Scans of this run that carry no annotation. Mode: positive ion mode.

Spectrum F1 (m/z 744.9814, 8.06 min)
Vs over 50%: m/z 226.1810 283.2018 382.2691 467.3225
S 20 to 50%: m/z 184.0758 198.1855 354.2750 383.2733 468.3244 603.5331 605.5476
M 5 to 20%: m/z 109.1061 127.1146 151.1154 187.1343 227.1811 242.1498 270.1446 270.2173 272.2549 273.2189 284.2042 355.2706 368.2523 392.3146 441.2853 453.3067 455.2610 528.8442 529.3474 567.5208 604.5360 606.5516 680.4346 724.4746 725.4806

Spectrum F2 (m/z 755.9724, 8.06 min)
Vs over 50%: m/z 184.0745
M 5 to 20%: m/z 185.0765 404.3153 455.2617 752.5013 753.5040 755.9772
W up to 5%: m/z 133.1057 138.0958 249.2170 266.2472 269.1399 270.1436 270.2214 275.2369 283.1996 337.2746 368.2568 382.2683 422.3227 453.3053 456.2695 498.3767 506.3444 584.3801 615.5739 616.5761 642.3881 735.5914 737.5761 751.4896

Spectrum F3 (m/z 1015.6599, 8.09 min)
Vs over 50%: m/z 127.1156 151.1142 169.1240 187.1339
S 20 to 50%: m/z 109.1066 133.1039 337.2359
M 5 to 20%: m/z 107.0912 123.1206 152.1127 159.1164 170.1286 188.1366 212.1640 229.1418 269.1896 270.1429 338.2354 355.1977 355.2488 415.2693 440.2534 441.2616 453.3044 1013.6544 1015.6527
W up to 5%: m/z 128.1208 277.2203 340.2521 356.1877 368.2509 369.2508 398.2563 523.3645 667.4213 857.5203

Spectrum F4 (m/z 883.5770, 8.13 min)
Vs over 50%: m/z 451.3159 883.5764
S 20 to 50%: m/z 452.3197 511.3242
M 5 to 20%: m/z 325.1994 395.2395 453.3229 512.3252 581.3654 582.3668 697.4477
W up to 5%: m/z 109.1059 127.1157 209.1176 226.1842 269.1834 283.1981 368.2548 377.3184 382.2697 396.2432 433.3002 434.3106 452.5166 469.3290 470.3293 483.2575 513.3282 698.4567 767.4989

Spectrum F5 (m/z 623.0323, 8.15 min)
Vs over 50%: m/z 540.0066 623.0319
S 20 to 50%: m/z 475.9922 477.9896 558.0172
M 5 to 20%: m/z 289.9423 331.9527 351.9601 393.9705 413.9771 415.9710 455.9867 457.9809 541.0085 620.7067
W up to 5%: m/z 287.9468 353.9571 478.9844 559.0191

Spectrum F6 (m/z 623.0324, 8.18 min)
Vs over 50%: m/z 540.0053 623.0313
S 20 to 50%: m/z 475.9925 477.9889 558.0165
M 5 to 20%: m/z 289.9420 290.9268 291.9399 331.9540 351.9595 393.9702 413.9763 415.9722 455.9861 457.9790 541.0070 620.7090
W up to 5%: m/z 287.9473 311.9459 329.9577 333.9504 373.9625 395.9658 478.9811 559.0190

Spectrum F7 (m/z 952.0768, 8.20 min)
Vs over 50%: m/z 440.2474 738.4112 767.4669
S 20 to 50%: m/z 355.1943 653.3577 739.4135 766.4794 768.4684 769.4747 851.4955
M 5 to 20%: m/z 270.1445 282.1816 356.1959 395.2627 399.2589 441.2506 484.3096 523.3159 568.3022 652.3697 654.3649 740.4153 770.4799 852.5033 938.5273
W up to 5%: m/z 283.1824 327.1986 368.2495 373.2078 396.2647 524.3220 655.3624 680.4271 697.4225 771.4822 939.5327

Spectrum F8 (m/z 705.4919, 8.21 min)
Vs over 50%: m/z 463.2663 487.2656 575.3556 617.4019
S 20 to 50%: m/z 184.0754 207.1003 223.1311 263.1257 488.2687 557.3447 618.4057
M 5 to 20%: m/z 139.0391 195.1009 198.0497 209.1162 211.0605 267.1206 303.1578 311.1456 317.2100 319.2235 335.1440 335.2187 351.1763 373.2354 391.2457 423.2327 435.2370 445.2557 446.2630 446.3452 464.2695 475.2675 558.3492 576.3617 599.3968

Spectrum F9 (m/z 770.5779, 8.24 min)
Vs over 50%: m/z 184.0749 280.2639
S 20 to 50%: m/z 572.5038
M 5 to 20%: m/z 236.1502 245.2283 257.2261 263.2379 274.2505 275.2369 281.2660 282.1802 292.2628 474.3771 475.3816 542.4920 554.4942 555.4991 573.5076 732.5789 733.5872 750.5905 751.5925 768.5977
W up to 5%: m/z 145.1038 185.0785 197.1291 276.2393 395.2693 456.3673 494.3478 512.3515 536.4843 590.5172 734.5949 735.5978 749.5759

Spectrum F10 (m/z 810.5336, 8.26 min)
Vs over 50%: m/z 368.2538 453.3056
S 20 to 50%: m/z 212.1653 269.1854 340.2591 369.2569 454.3109 521.8349 522.3402 808.5587
M 5 to 20%: m/z 109.1061 127.1151 129.1065 151.1146 184.0751 184.1725 187.1348 201.0382 242.1511 268.2283 270.1903 270.2147 286.2386 341.2602 439.2890 510.3280 522.8389 567.3469 568.3770 609.3853 666.4185 751.4694 752.4779 776.4888 777.4952
W up to 5%: m/z 667.4216

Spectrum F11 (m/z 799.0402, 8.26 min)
Vs over 50%: m/z 368.2524 453.3065 568.3806
S 20 to 50%: m/z 212.1655 269.1853 270.2166 340.2583 454.3097
M 5 to 20%: m/z 127.1162 129.1067 169.1237 184.0756 184.1711 242.1529 268.2270 271.2192 286.2368 299.1713 356.1937 369.2574 384.2261 441.2778 455.3137 456.3424 469.2780 510.3293 567.3491 569.3836 640.4769 642.4672 653.4337 666.4202 667.4238 751.4747 752.4760 754.5074

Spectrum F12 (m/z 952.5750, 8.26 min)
Vs over 50%: m/z 440.2469 738.4140 767.4675
S 20 to 50%: m/z 355.1973 653.3614 768.4750 769.4777
M 5 to 20%: m/z 270.1451 282.1811 373.2048 395.2635 441.2513 484.3060 523.3228 568.3083 652.3646 654.3612 697.4252 739.4155 766.4811 770.4910 851.4988 852.5027 938.5308
W up to 5%: m/z 283.1844 356.2001 368.2536 396.2622 399.2547 453.3036 524.3290 655.3675 680.4313 740.4174 750.4680 751.4774

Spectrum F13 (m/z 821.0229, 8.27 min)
Vs over 50%: m/z 368.2545 453.3066
S 20 to 50%: m/z 184.0757 212.1656 269.1871 270.1442 270.2178 340.2553 354.2344 355.1978 439.2909 440.2484 454.3075 469.2742 568.3802 751.4764 821.0234
M 5 to 20%: m/z 127.1148 169.1243 242.1528 255.1702 270.1912 286.2367 299.1696 326.2429 355.2422 369.2577 440.2904 441.2740 510.3300 514.8246 567.3539 569.3849 666.4173 737.4499 752.4713

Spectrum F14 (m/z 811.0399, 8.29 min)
Vs over 50%: m/z 368.2533 453.3062
S 20 to 50%: m/z 212.1656 269.1857 270.2184 340.2594 454.3091 567.3486 568.3765 666.4193 751.4711
M 5 to 20%: m/z 127.1156 129.1063 151.1152 169.1247 213.1967 242.1510 268.2270 271.2197 286.2372 299.1698 341.2617 356.1942 369.2566 382.2695 384.2235 438.3335 441.2782 467.3202 469.2755 510.3286 569.3825 667.4200 700.4982 752.4726 808.5531

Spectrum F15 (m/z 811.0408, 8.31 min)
Vs over 50%: m/z 368.2536 453.3063
S 20 to 50%: m/z 212.1667 269.1855 270.2181 340.2579 454.3101 567.3492 664.4008 666.4165 751.4734 808.5536
M 5 to 20%: m/z 127.1153 169.1238 184.1711 242.1504 256.2021 268.2285 286.2367 299.1721 341.2617 356.1892 369.2572 382.2682 438.3323 455.2654 467.3214 469.2753 510.3287 554.3629 568.3776 569.3751 665.4069 667.4211 700.4976 752.4760

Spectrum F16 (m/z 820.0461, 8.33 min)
Vs over 50%: m/z 368.2532 453.3060
S 20 to 50%: m/z 212.1661 269.1853 340.2588 454.3083 568.3807 751.4702
M 5 to 20%: m/z 127.1153 129.1055 169.1229 184.0750 187.1338 242.1485 268.2252 270.1451 270.2172 286.2382 299.1721 355.1953 356.1932 369.2537 382.2697 384.2212 440.2495 441.2794 467.3211 469.2781 510.3279 540.3099 567.3513 569.3829 653.4351 666.4177 718.5050 752.4758

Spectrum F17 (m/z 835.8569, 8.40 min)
Vs over 50%: m/z 270.1440 355.1960 440.2494
S 20 to 50%: m/z 199.1087 282.1817 356.1993 467.3211 697.4242 750.4915
M 5 to 20%: m/z 127.1146 151.1143 169.1242 187.1327 226.1803 242.1514 271.1454 283.2031 299.1711 368.2517 369.2546 382.2678 384.2236 399.2576 441.2494 453.3060 468.3258 484.3081 497.3066 653.3578 654.3612 698.4288 738.4143 739.4124 751.4847 782.4706 783.4824

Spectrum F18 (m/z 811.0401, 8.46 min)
Vs over 50%: m/z 368.2534 453.3058
S 20 to 50%: m/z 269.1863 270.2174 340.2582 454.3095 567.3493 666.4166 751.4702
M 5 to 20%: m/z 100.1182 129.1064 151.1152 212.1658 213.1974 242.1502 268.2269 271.2209 286.2373 299.1720 312.2270 341.2630 356.1919 369.2570 384.2231 438.3322 441.2794 469.2751 510.3288 568.3729 667.4203 682.4877 700.4991 752.4742
W up to 5%: m/z 436.3402 498.3514 622.4663

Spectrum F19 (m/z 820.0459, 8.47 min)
Vs over 50%: m/z 368.2529 453.3051
S 20 to 50%: m/z 212.1661 269.1857 270.2181 340.2583 454.3091 568.3789
M 5 to 20%: m/z 127.1158 151.1140 169.1244 184.0760 184.1721 187.1337 242.1494 268.2297 286.2362 299.1696 341.2589 356.1899 369.2560 382.2667 441.2790 455.3072 456.3414 469.2756 510.3282 567.3481 569.3833 653.4296 666.4157 667.4216 751.4710 752.4724 754.5098
W up to 5%: m/z 129.1065

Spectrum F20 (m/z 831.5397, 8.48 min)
Vs over 50%: m/z 368.2545 453.3074
S 20 to 50%: m/z 212.1658 269.1852 270.1442 340.2592 355.1981 369.2560 440.2510 454.3112 521.8354 751.4780
M 5 to 20%: m/z 127.1160 151.1140 169.1255 184.1711 187.1353 199.1104 242.1519 270.1890 282.1820 299.1703 356.2018 441.2542 455.2622 510.3358 522.3398 567.3513 568.3821 653.3614 666.4210 667.4232 738.4098 752.4836 776.4927 776.6096

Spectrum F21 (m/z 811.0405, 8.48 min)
Vs over 50%: m/z 368.2528 453.3045
S 20 to 50%: m/z 268.2264 269.1838 270.2164 286.2365 340.2587 454.3112 567.3466 666.4167 751.4731
M 5 to 20%: m/z 129.1074 151.1138 184.0748 212.1643 213.1984 242.1510 299.1713 312.2252 340.3925 341.2665 356.1908 369.2539 438.3327 441.2791 469.2728 510.3258 568.3607 667.4248 700.4950 752.4702 789.5137 790.5121 807.5179 808.5272 809.5226

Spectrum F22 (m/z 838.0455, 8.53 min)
Vs over 50%: m/z 283.2008 382.2691 467.3225
S 20 to 50%: m/z 226.1809 354.2732 383.2710 468.3250 528.8442 529.3453
M 5 to 20%: m/z 109.1053 127.1162 129.1055 169.1224 187.1360 198.1854 227.1853 242.1493 270.1441 284.2049 299.1689 355.1956 355.2744 368.2528 440.2522 453.3051 455.2595 469.3265 524.3414 529.8462 568.3782 581.3657 680.4354 681.4341 765.4883 766.4866 776.4861

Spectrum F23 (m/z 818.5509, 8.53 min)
Vs over 50%: m/z 270.2180 382.2686 467.3215
S 20 to 50%: m/z 226.1800 268.2255 283.2013 286.2371 354.2762 383.2748 453.3091 468.3237 581.3651 680.4370 765.4923
M 5 to 20%: m/z 184.0750 198.1856 213.1964 242.1511 269.1851 284.2026 299.1709 312.2262 356.1926 368.2542 384.2282 438.3290 441.2793 454.3472 456.3421 469.2751 524.3420 540.3151 568.3809 681.4414 700.4982 766.4920

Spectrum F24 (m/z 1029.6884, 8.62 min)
Vs over 50%: m/z 853.5092 941.5961 942.6005 1029.6851
S 20 to 50%: m/z 453.3093 629.3722 669.3954 781.4832 854.5115 923.5836
M 5 to 20%: m/z 317.2094 333.2026 335.2153 368.2556 517.3475 557.3340 571.3580 599.3517 613.3720 630.3715 643.3879 655.3942 739.4772 755.4744 757.4917 763.4814 779.5071 782.4923 795.5016 796.5135 813.4730 851.5782 869.5657 907.5873 924.5911 943.5927

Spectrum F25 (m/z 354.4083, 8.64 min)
Vs over 50%: m/z 354.4084
M 5 to 20%: m/z 312.3257
W up to 5%: m/z 313.3291

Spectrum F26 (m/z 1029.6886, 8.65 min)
Vs over 50%: m/z 941.5986 1029.6903
S 20 to 50%: m/z 335.2170 587.3524 613.3707 629.3663 669.3946 699.4526 739.4738 755.4769 757.4850 781.4918 853.5009 869.5677 923.5829 942.6034
M 5 to 20%: m/z 317.2107 445.2549 453.3047 571.3605 588.3640 599.3573 627.3810 643.3791 645.4017 667.4340 683.4493 685.4727 701.4671 717.4600 782.4905 795.4997 811.5754 851.5640 854.5109 943.6016

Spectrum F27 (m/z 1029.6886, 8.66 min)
Vs over 50%: m/z 941.5946 1029.6884
S 20 to 50%: m/z 269.1866 335.2177 368.2537 453.3094 557.3353 629.3657 699.4565 717.4548 741.4666 755.4707 813.4782 901.5659 902.5746 942.5966
M 5 to 20%: m/z 405.2223 571.3613 589.3336 599.3531 630.3685 641.3732 643.3777 653.3585 667.3831 667.4497 685.4651 701.4602 751.4703 757.4807 781.4876 795.4850 814.4761 851.5623 869.5712 943.6097

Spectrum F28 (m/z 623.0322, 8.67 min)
Vs over 50%: m/z 540.0068 623.0325
S 20 to 50%: m/z 455.9861 475.9942 477.9890 558.0179
M 5 to 20%: m/z 289.9431 312.3264 331.9534 351.9597 393.9721 413.9759 415.9745 457.9839 541.0067 620.7050
W up to 5%: m/z 287.9488 291.9380 329.9559 353.9557 395.9652 478.9891

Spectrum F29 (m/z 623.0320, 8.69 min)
Vs over 50%: m/z 540.0054 623.0317
S 20 to 50%: m/z 475.9935 477.9888 558.0157
M 5 to 20%: m/z 289.9448 331.9547 351.9596 393.9701 413.9757 415.9716 455.9872 457.9828 541.0093 620.7068
W up to 5%: m/z 287.9483 291.9394 349.9635 353.9538 395.9683 478.9891

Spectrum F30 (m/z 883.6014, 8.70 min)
Vs over 50%: m/z 368.2534 453.3057
S 20 to 50%: m/z 269.1856 270.2176 454.3091 568.3798 751.4714
M 5 to 20%: m/z 127.1158 212.1646 242.1509 268.2265 286.2381 299.1710 340.2589 369.2568 438.3303 441.2802 456.3437 469.2749 510.3254 567.3503 569.3843 591.2594 666.4170 667.4208 752.4756 754.5068
W up to 5%: m/z 151.1146 169.1253 184.1707 356.1931 384.2238 455.3100 624.4576 653.4355 736.4938

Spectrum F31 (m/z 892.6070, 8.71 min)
Vs over 50%: m/z 368.2541 453.3071
S 20 to 50%: m/z 454.3093 568.3801
M 5 to 20%: m/z 127.1156 151.1140 169.1263 187.1354 212.1657 269.1867 270.2170 286.2371 340.2573 355.1996 356.1914 369.2566 440.2534 441.2791 455.3102 456.3403 469.2760 510.3296 567.3486 569.3793 592.2639 666.4222 667.4197 751.4713 752.4741 754.5079
W up to 5%: m/z 242.1484 299.1734 472.3633 653.4291 658.4831 755.5086

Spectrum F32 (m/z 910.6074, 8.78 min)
Vs over 50%: m/z 368.2527 382.2679 453.3054 467.3208
S 20 to 50%: m/z 226.1805 270.2181 283.2012 468.3250 568.3819 581.3652 680.4345 751.4750 765.4850 766.4898
M 5 to 20%: m/z 127.1152 151.1144 169.1249 187.1334 212.1661 242.1516 269.1859 286.2366 340.2550 354.2745 355.1966 369.2569 383.2723 440.2499 454.3116 469.2792 528.8455 540.3152 567.3495 666.4175 681.4372 752.4749

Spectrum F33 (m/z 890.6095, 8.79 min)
Vs over 50%: m/z 368.2532 453.3058 467.3229
S 20 to 50%: m/z 212.1638 270.2175 355.1956 382.2681 440.2512 454.3074 568.3777 591.2610 592.2572 609.2662 751.4714
M 5 to 20%: m/z 109.1057 127.1159 187.1341 226.1784 269.1856 270.1461 283.2010 286.2389 299.1676 340.2610 369.2569 383.2719 567.3504 569.3831 581.3647 666.4150 680.4402 752.4797 765.4866 766.4865 887.5689 888.5757

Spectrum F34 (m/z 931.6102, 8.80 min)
Vs over 50%: m/z 382.2690 467.3225
S 20 to 50%: m/z 226.1809 283.2022 453.3066 468.3228 680.4333 765.4857 766.4868
M 5 to 20%: m/z 151.1141 169.1260 187.1338 198.1868 242.1490 270.2189 286.2415 299.1719 354.2756 354.4057 355.2758 368.2523 383.2735 454.3091 455.2554 524.3443 528.8440 529.3472 540.3132 568.3804 581.3641 641.3867 666.4171 681.4410 751.4711 752.4764 776.4831

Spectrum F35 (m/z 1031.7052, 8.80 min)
Vs over 50%: m/z 943.6100 944.6146 1031.6984
S 20 to 50%: m/z 335.2165 355.1976 368.2513 453.3013 629.3652 631.3675 783.4992 945.6244
M 5 to 20%: m/z 109.1075 269.1846 333.2084 340.2567 389.2207 431.2384 435.2332 440.2579 459.2338 517.2736 517.3456 547.3197 565.3321 587.3593 589.3612 599.3691 617.3765 643.3799 701.4749 741.4958 755.4689 759.5025 785.5122 853.5905 871.6129

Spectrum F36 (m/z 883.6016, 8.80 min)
Vs over 50%: m/z 368.2538 453.3080 454.3062
S 20 to 50%: m/z 212.1647 269.1850 270.2174 340.2578 369.2557 568.3837 591.2617 751.4747
M 5 to 20%: m/z 109.1076 127.1167 187.1336 242.1510 268.2276 270.1475 286.2389 299.1673 355.2014 355.2685 384.2231 438.3325 440.2470 441.2761 455.3060 456.3357 469.2765 510.3349 567.3571 569.3848 609.2650 666.4193 667.4135 752.4769 754.5131

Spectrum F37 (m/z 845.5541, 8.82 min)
Vs over 50%: m/z 368.2531 453.3055
S 20 to 50%: m/z 212.1646 269.1860 340.2591 369.2543 454.3090
M 5 to 20%: m/z 109.1056 127.1163 129.1081 151.1146 169.1248 184.1719 187.1365 242.1501 270.1895 270.2168 286.2376 341.2596 483.2940 510.3285 521.8345 522.3380 567.3468 568.3633 666.4170 667.4197 751.4680 752.4824 776.4886
W up to 5%: m/z 213.1651 455.3093 590.3708 753.4764 758.4799 777.4952

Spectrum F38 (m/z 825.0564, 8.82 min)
Vs over 50%: m/z 368.2539 453.3081
S 20 to 50%: m/z 212.1644 268.2273 269.1858 270.2175 286.2369 340.2607 454.3095 567.3489 666.4203 751.4686
M 5 to 20%: m/z 100.1187 118.1273 127.1170 151.1152 213.1987 271.2241 287.2389 299.1727 328.1944 341.2586 369.2592 384.2233 438.3317 439.3353 441.2772 456.3394 469.2762 510.3246 568.3654 606.4475 667.4257 710.5220 728.5267 752.4756

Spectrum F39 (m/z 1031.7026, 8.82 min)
Vs over 50%: m/z 943.6189 1031.7003
S 20 to 50%: m/z 269.1851 319.1489 429.2299 453.3076 589.3334 603.3502 629.3629 703.4704 741.4493 813.4718 871.6018 944.6214
M 5 to 20%: m/z 221.1172 335.2106 368.2502 377.1494 389.2285 417.2320 557.3178 573.3355 587.3422 615.3481 641.3625 653.3614 699.4706 701.4968 739.4796 741.4879 755.4888 783.5003 867.5727 869.5909 901.5584 903.5875

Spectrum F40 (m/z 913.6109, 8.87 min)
Vs over 50%: m/z 368.2536 453.3060
S 20 to 50%: m/z 454.3093 568.3795 666.4190 751.4732
M 5 to 20%: m/z 127.1153 151.1156 169.1241 187.1337 212.1653 242.1494 268.2259 269.1853 270.2178 286.2372 340.2573 369.2563 438.3327 467.3204 469.2763 510.3279 567.3504 569.3817 667.4208 752.4755 754.5121 808.4919
W up to 5%: m/z 270.1888 299.1719 382.2679 441.2776 455.3120 456.3390 753.4764 755.5082

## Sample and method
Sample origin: Trachymyrmex septentrionalis fungus garden with Trichoderma
Instrument: impact
Sample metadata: treatment: Trichoderma sp. JKS1879; extract: dichloromethane-methanol 2:1; material: fungus garden
Title: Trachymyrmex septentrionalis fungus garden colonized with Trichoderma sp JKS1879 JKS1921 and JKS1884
